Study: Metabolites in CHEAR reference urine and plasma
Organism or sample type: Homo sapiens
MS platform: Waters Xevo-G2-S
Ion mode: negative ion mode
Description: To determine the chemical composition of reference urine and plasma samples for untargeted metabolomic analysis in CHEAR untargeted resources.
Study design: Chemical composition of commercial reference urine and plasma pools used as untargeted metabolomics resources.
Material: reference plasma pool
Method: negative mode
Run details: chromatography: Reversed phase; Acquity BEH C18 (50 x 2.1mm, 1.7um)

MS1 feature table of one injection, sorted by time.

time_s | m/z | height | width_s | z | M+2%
64 | 565.052 | 2.2e3 | 16 | - | -
65 | 457.012 | 5.5e3 | 4 | - | -
65 | 500.998 | 5.1e3 | 5 | - | -
65 | 389.009 | 4.8e3 | 10 | - | -
65 | 537.003 | 4.7e3 | 18 | - | -
65 | 691.025 | 4.7e3 | 13 | - | -
65 | 310.991 | 4.6e3 | 7 | - | -
65 | 369.009 | 4.4e3 | 25 | - | -
65 | 296.992 | 4.3e3 | 14 | - | -
65 | 379.001 | 4.2e3 | 10 | - | -
65 | 470.987 | 4.0e3 | 24 | - | -
65 | 601.000 | 3.9e3 | 7 | - | -
65 | 655.004 | 3.9e3 | 25 | - | -
65 | 741.017 | 3.7e3 | 27 | - | -
65 | 707.033 | 3.5e3 | 8 | - | -
65 | 749.032 | 3.4e3 | 7 | - | -
65 | 511.012 | 3.4e3 | 7 | - | -
65 | 436.987 | 3.3e3 | 8 | - | -
65 | 355.010 | 3.3e3 | 9 | - | -
65 | 384.984 | 3.2e3 | 10 | - | -
65 | 553.031 | 3.0e3 | 7 | - | -
65 | 220.989 | 2.9e3 | 6 | - | -
65 | 294.984 | 2.9e3 | 7 | - | -
65 | 729.014 | 2.7e3 | 10 | - | -
66 | 505.014 | 7.1e3 | 18 | - | -
66 | 441.004 | 6.5e3 | 20 | - | -
66 | 473.018 | 5.2e3 | 8 | - | -
66 | 452.998 | 5.1e3 | 18 | - | -
66 | 380.994 | 4.9e3 | 14 | - | -
66 | 396.992 | 4.5e3 | 19 | - | -
66 | 709.039 | 4.5e3 | 8 | - | -
66 | 619.034 | 4.3e3 | 7 | - | -
66 | 665.020 | 4.3e3 | 15 | - | -
66 | 605.027 | 4.2e3 | 18 | - | -
66 | 451.018 | 4.2e3 | 11 | - | -
66 | 807.050 | 4.0e3 | 12 | - | -
66 | 713.028 | 3.8e3 | 27 | - | -
66 | 544.994 | 3.7e3 | 18 | - | -
66 | 759.034 | 3.5e3 | 18 | - | -
66 | 574.996 | 3.3e3 | 11 | - | -
66 | 571.003 | 3.2e3 | 8 | - | -
66 | 829.044 | 3.1e3 | 6 | - | -
66 | 733.016 | 3.1e3 | 11 | - | -
66 | 340.979 | 3.1e3 | 9 | - | -
66 | 410.983 | 2.8e3 | 10 | - | -
66 | 352.978 | 2.7e3 | 6 | - | -
66 | 875.016 | 2.6e3 | 11 | - | -
66 | 685.045 | 2.6e3 | 7 | - | -
66 | 855.067 | 2.6e3 | 8 | - | -
66 | 795.041 | 2.5e3 | 8 | - | -
66 | 377.014 | 2.5e3 | 8 | - | -
67 | 487.016 | 6.3e3 | 7 | - | -
67 | 374.989 | 5.7e3 | 18 | - | -
67 | 480.995 | 5.0e3 | 24 | - | -
67 | 539.013 | 4.4e3 | 7 | - | -
67 | 404.999 | 4.3e3 | 11 | - | -
67 | 584.993 | 4.1e3 | 10 | - | -
67 | 290.986 | 4.0e3 | 11 | - | -
67 | 659.039 | 3.8e3 | 22 | - | -
67 | 883.045 | 3.8e3 | 8 | - | -
67 | 877.036 | 3.7e3 | 10 | - | -
67 | 336.987 | 3.6e3 | 12 | - | -
67 | 555.008 | 3.6e3 | 14 | - | -
67 | 328.979 | 3.2e3 | 10 | - | -
67 | 442.986 | 2.6e3 | 12 | - | -
67 | 755.040 | 2.2e3 | 10 | - | -
68 | 350.998 | 7.1e3 | 7 | - | -
68 | 619.022 | 5.4e3 | 17 | - | -
68 | 302.993 | 5.3e3 | 9 | - | -
68 | 617.006 | 5.2e3 | 8 | - | -
68 | 585.018 | 5.0e3 | 11 | - | -
68 | 357.009 | 5.0e3 | 17 | - | -
68 | 549.014 | 4.9e3 | 11 | - | -
68 | 463.016 | 4.6e3 | 9 | - | -
68 | 352.998 | 4.6e3 | 9 | - | -
68 | 450.994 | 4.5e3 | 7 | - | -
68 | 455.000 | 4.4e3 | 10 | - | -
68 | 540.998 | 4.1e3 | 9 | - | -
68 | 545.029 | 4.1e3 | 25 | - | -
68 | 250.991 | 3.9e3 | 8 | - | -
68 | 625.004 | 3.7e3 | 8 | - | -
68 | 647.027 | 3.6e3 | 8 | - | -
68 | 493.007 | 3.4e3 | 10 | - | -
68 | 717.009 | 3.3e3 | 7 | - | -
68 | 560.993 | 3.1e3 | 8 | - | -
68 | 282.984 | 3.1e3 | 16 | - | -
68 | 434.985 | 3.0e3 | 9 | - | -
68 | 871.053 | 2.8e3 | 7 | - | -
68 | 263.105 | 2.7e3 | 11 | - | -
68 | 329.012 | 2.4e3 | 6 | - | -
68 | 590.993 | 2.4e3 | 6 | - | -
68 | 755.009 | 2.2e3 | 7 | - | -
69 | 278.986 | 6.5e3 | 11 | - | -
69 | 448.995 | 5.2e3 | 21 | - | -
69 | 353.004 | 5.1e3 | 17 | - | -
69 | 383.005 | 4.8e3 | 8 | - | -
69 | 362.990 | 4.7e3 | 4 | - | -
69 | 553.007 | 4.5e3 | 10 | - | -
69 | 226.999 | 3.8e3 | 6 | - | -
69 | 773.044 | 3.5e3 | 12 | - | -
